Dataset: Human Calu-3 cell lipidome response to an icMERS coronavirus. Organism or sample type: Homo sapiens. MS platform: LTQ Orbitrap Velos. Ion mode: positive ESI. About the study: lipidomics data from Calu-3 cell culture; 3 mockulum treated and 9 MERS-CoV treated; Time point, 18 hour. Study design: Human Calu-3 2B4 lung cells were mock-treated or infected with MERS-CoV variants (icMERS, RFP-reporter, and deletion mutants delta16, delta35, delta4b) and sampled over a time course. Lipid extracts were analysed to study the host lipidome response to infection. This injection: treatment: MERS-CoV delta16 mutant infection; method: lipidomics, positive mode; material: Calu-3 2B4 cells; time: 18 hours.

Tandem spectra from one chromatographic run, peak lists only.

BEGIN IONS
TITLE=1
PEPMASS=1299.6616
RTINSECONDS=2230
660.5925 19
679.3921 44
782.4315 16
990.1356 27
1021.5472 35
1125.4889 8
1159.6204 26
1176.6145 31
1214.6093 100
1217.7333 5
1236.3008 8
1238.9395 30
1243.4583 15
1255.3685 7
1258.2498 34
1264.3406 35
1268.7495 78
1274.6735 16
1281.9026 10
END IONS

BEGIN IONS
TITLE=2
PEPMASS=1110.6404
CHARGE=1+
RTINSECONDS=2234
418.1985 30
433.2051 59
434.2578 23
490.2828 44
505.2093 40
606.4719 37
617.6154 41
643.3317 31
644.3365 69
673.4041 26
689.0422 18
701.3649 20
787.7668 26
799.0272 33
804.8084 22
865.9831 22
868.4368 18
871.6881 29
893.5255 17
929.5352 18
952.3865 18
984.4507 23
994.0476 20
997.6470 29
1004.7171 69
1024.8429 100
1025.8286 52
1026.5134 30
1029.3156 49
1048.1627 28
1050.5870 52
1051.8008 36
1079.8707 43
1089.3036 26
1092.2128 27
1093.7928 37
END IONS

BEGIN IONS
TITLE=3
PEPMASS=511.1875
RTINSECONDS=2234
223.0515 26
224.0548 22
225.0569 8
241.0626 3
242.0657 2
279.1138 6
280.1170 10
281.1194 5
297.1235 2
298.1281 3
299.1297 1
397.0592 2
398.0635 4
399.0641 3
453.1207 6
454.1250 34
455.1274 31
511.1900 100
END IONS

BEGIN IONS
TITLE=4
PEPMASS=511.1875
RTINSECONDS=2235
223.0451 12
224.0215 10
279.1091 5
280.1282 7
397.1195 2
398.1311 5
453.2849 20
454.1999 100
455.1354 37
END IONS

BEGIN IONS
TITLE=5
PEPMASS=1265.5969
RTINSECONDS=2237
643.4075 59
644.4060 100
645.3820 62
END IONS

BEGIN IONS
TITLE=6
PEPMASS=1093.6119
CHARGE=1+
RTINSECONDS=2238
249.0225 8
305.1002 10
361.1743 40
417.2704 31
473.3479 100
621.4002 39
END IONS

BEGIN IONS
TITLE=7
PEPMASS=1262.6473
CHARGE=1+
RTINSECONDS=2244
632.0396 4
641.4047 4
775.4717 5
798.7507 4
848.4420 3
944.0485 14
950.4532 9
951.2975 100
952.1576 99
952.9485 67
957.0587 6
992.7688 4
1013.3766 7
1016.1376 3
1057.2850 4
1071.3278 3
1086.0906 12
1121.3208 2
1157.2968 3
1166.2919 7
1169.1454 6
1204.2428 2
1207.9799 4
1218.3120 4
1220.5315 6
END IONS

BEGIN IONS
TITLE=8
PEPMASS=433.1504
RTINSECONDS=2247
158.9748 3
215.1306 10
223.0222 10
227.0127 2
245.0009 15
279.1075 29
321.0354 36
377.1062 100
415.4637 2
END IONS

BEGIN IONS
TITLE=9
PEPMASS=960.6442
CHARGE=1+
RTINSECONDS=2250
340.4149 4
621.4376 40
622.4276 100
623.3917 87
END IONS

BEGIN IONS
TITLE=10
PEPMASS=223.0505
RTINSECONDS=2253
95.0985 2
97.1050 2
109.0547 4
123.0993 3
135.0983 4
140.9734 7
143.0441 9
147.1653 4
149.1372 3
157.1282 4
158.9874 27
163.0369 2
165.1324 5
177.0970 7
178.9935 4
181.1429 4
182.0410 4
182.9432 6
187.1492 4
195.1375 7
205.0379 100
206.9758 11
END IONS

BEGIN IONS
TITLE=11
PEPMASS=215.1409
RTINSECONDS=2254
57.0780 17
97.1236 2
121.1102 4
145.0690 10
147.0550 4
155.0667 10
156.1664 4
157.0570 2
159.0432 100
173.1162 20
187.1212 17
196.9912 22
198.0365 3
END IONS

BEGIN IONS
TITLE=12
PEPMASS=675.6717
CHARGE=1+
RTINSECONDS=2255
93.9498 4
109.1268 4
110.0470 3
127.0050 5
169.9459 4
184.0728 100
185.0764 26
186.0766 14
217.0211 5
303.3025 8
321.3162 16
324.9955 4
338.3412 40
509.1554 5
556.1240 4
658.8887 4
669.3370 4
END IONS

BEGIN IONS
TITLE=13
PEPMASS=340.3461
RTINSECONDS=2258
213.1958 2
227.1838 3
241.1696 2
242.3001 3
255.2010 2
256.2332 2
270.2226 2
284.2225 3
303.3132 4
304.2990 8
305.2859 50
322.3560 15
323.3006 100
340.3418 8
END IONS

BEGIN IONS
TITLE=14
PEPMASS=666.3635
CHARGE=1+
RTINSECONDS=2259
147.1166 4
213.1630 2
215.1426 6
223.0514 19
241.0623 2
244.9970 2
271.2053 11
279.1138 20
297.1245 2
321.0287 2
335.1762 8
377.0905 4
397.0586 4
433.1527 27
453.1212 23
509.1836 51
565.2465 6
621.3085 100
END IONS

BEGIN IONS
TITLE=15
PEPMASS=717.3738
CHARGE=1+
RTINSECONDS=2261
97.0755 12
98.1194 5
100.1251 6
163.1096 9
177.0905 8
184.0727 36
194.7650 5
217.1585 23
219.1740 100
255.0467 5
293.0605 7
336.3301 6
401.7702 5
474.2363 6
660.1235 6
END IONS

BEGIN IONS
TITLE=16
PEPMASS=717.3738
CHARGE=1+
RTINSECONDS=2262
184.0009 37
217.0935 52
219.1360 23
299.2183 23
364.3726 11
378.7960 11
382.3271 11
441.6701 17
464.9863 10
482.3938 64
484.2930 9
503.4442 12
522.2626 56
553.4672 11
588.5181 17
597.5155 25
619.3879 12
632.1219 39
633.1512 25
642.8182 13
644.5020 37
654.7582 10
657.5570 40
658.5557 12
659.3326 18
660.2894 20
661.5980 17
662.3619 19
673.7037 17
675.2129 12
676.3854 10
682.2300 10
698.8648 32
699.6265 100
700.5698 30
708.0412 8
END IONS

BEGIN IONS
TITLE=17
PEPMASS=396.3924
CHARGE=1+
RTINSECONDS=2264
128.9534 4
130.0863 3
141.0696 4
143.0855 3
147.0202 3
159.0803 12
175.0153 5
205.0409 7
223.0515 100
239.0472 4
241.0620 23
284.3309 8
303.0212 2
364.3213 3
368.3834 2
378.3709 5
END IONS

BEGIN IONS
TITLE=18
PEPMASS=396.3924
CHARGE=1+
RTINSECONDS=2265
111.1415 3
123.1516 4
130.0839 6
159.0526 7
163.1473 3
186.1638 3
193.2146 3
205.1489 5
211.0769 3
223.0097 100
223.8018 6
239.1743 3
241.1696 9
250.8991 3
267.2998 3
282.3384 7
298.3056 6
303.2828 2
306.3813 7
309.3636 4
310.3448 3
311.0522 4
312.1908 3
322.3658 3
335.3694 3
336.2725 9
337.3297 14
340.3678 3
350.2677 10
351.2319 6
360.4447 7
364.4207 11
365.4081 3
378.3974 62
379.4167 26
380.3879 3
END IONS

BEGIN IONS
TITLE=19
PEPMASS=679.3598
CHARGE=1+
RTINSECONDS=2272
184.0700 16
239.1587 6
255.1440 9
258.9934 6
282.8552 7
311.2927 6
317.3369 6
334.1551 13
340.3168 9
341.2270 14
407.0887 9
451.5164 8
463.5042 9
517.5186 8
531.7476 6
535.2829 6
558.7372 8
584.7344 7
594.0433 26
598.1259 9
599.2989 10
605.3746 10
608.5945 6
616.2322 7
619.5389 43
621.6973 10
622.3231 9
623.4459 14
633.3937 6
634.4915 9
635.4229 11
643.4645 13
649.3665 11
660.5704 30
661.5667 100
662.5616 89
END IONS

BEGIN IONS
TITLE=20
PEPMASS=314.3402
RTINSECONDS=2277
254.1613 2
296.2866 100
297.2068 6
END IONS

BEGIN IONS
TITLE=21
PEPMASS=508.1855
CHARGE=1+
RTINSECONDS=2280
237.0149 37
311.0506 4
314.3041 14
458.2385 3
459.1380 100
491.4214 2
END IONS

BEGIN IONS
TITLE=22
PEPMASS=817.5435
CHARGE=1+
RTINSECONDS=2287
219.1357 10
575.2294 3
576.3414 84
630.9269 4
632.3281 100
632.9800 4
688.3992 20
END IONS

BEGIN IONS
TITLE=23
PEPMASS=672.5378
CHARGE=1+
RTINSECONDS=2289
138.0609 3
363.3048 5
475.4940 61
476.4448 6
500.5039 4
501.4980 11
518.5179 3
527.5850 3
556.6070 3
560.5145 100
561.4781 3
597.6468 2
612.6148 29
613.5864 7
655.6548 3
657.6515 4
END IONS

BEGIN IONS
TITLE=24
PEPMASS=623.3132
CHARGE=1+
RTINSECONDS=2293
128.9529 1
147.1165 5
148.1205 3
184.0730 12
185.0757 2
215.1423 3
216.1458 3
223.0510 3
224.0553 3
244.9966 4
246.0007 1
271.2049 6
272.2086 6
273.2115 3
279.1139 3
280.1170 4
281.1196 2
295.1099 2
296.1136 2
322.0316 1
335.1760 2
336.1808 3
337.1841 4
377.0889 4
378.0920 2
433.1531 20
434.1562 36
435.1585 12
454.1267 3
455.1277 4
510.1862 5
511.1911 10
566.2449 2
567.2529 2
567.9789 1
623.3153 100
END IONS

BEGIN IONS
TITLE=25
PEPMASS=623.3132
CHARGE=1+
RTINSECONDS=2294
183.9957 7
216.0451 3
241.2124 5
242.1562 4
243.2168 3
244.1381 2
271.1316 3
272.1581 7
273.2454 6
279.0887 2
280.1988 3
335.2121 4
336.1702 10
337.1757 8
433.0966 7
434.1961 13
435.2012 6
454.2195 3
455.2226 3
509.2013 5
510.2114 17
511.2383 31
566.2177 28
567.2977 100
605.5427 7
END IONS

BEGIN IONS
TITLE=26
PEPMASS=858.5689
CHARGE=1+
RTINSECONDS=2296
184.1049 28
463.6613 11
471.6893 12
495.2841 17
502.4780 10
521.6083 11
630.6034 12
659.7216 26
673.6550 71
717.7200 12
719.7095 10
723.9810 11
738.5388 14
739.8583 10
755.7437 26
757.3541 9
760.6430 13
771.5566 85
773.1113 25
773.8313 30
776.5900 26
782.4700 13
786.9909 17
795.5221 10
797.6035 32
799.9542 16
801.1716 11
803.4592 10
806.6474 12
815.6532 10
822.7910 18
826.9298 19
827.9210 11
831.7382 23
840.6891 100
841.5203 21
END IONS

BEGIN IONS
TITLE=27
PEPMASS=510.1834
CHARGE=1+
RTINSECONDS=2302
103.1089 3
128.9525 8
140.1426 7
141.9709 3
175.0552 3
214.1379 3
223.0514 85
224.0549 41
231.0803 3
237.0790 100
238.0796 38
239.0755 85
241.0611 7
273.2786 3
279.1140 17
280.1176 14
288.7656 4
297.1234 6
313.0956 4
316.3458 4
327.7676 3
397.0599 9
398.0638 9
453.1209 37
454.1255 52
486.9744 3
510.1876 63
END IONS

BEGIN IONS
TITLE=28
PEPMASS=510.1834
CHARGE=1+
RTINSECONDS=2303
223.1089 2
237.0547 14
238.1185 4
239.0611 16
279.2167 3
280.1361 3
297.1314 2
398.2044 4
424.9333 2
449.3990 3
450.3057 4
453.0641 18
454.1781 41
455.2161 2
461.1640 100
491.5647 9
492.4905 26
493.4461 9
END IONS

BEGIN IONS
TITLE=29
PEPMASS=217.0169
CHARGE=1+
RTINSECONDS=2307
95.1009 3
111.0699 6
115.0684 9
133.0781 5
148.9158 6
155.0354 27
155.9608 3
157.0556 100
158.0861 13
173.1154 49
176.0199 11
181.0513 2
182.8751 3
189.1919 6
199.1673 68
END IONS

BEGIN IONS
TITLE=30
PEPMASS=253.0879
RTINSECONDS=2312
85.0372 2
123.0940 6
128.8967 2
138.1308 5
151.0826 6
157.1292 3
169.0260 8
175.1391 7
177.1391 4
178.1332 3
179.1196 2
183.0665 4
192.9516 39
194.9619 27
196.1376 19
207.1044 7
210.9517 41
217.1191 9
225.1700 2
235.0999 100
236.1003 9
END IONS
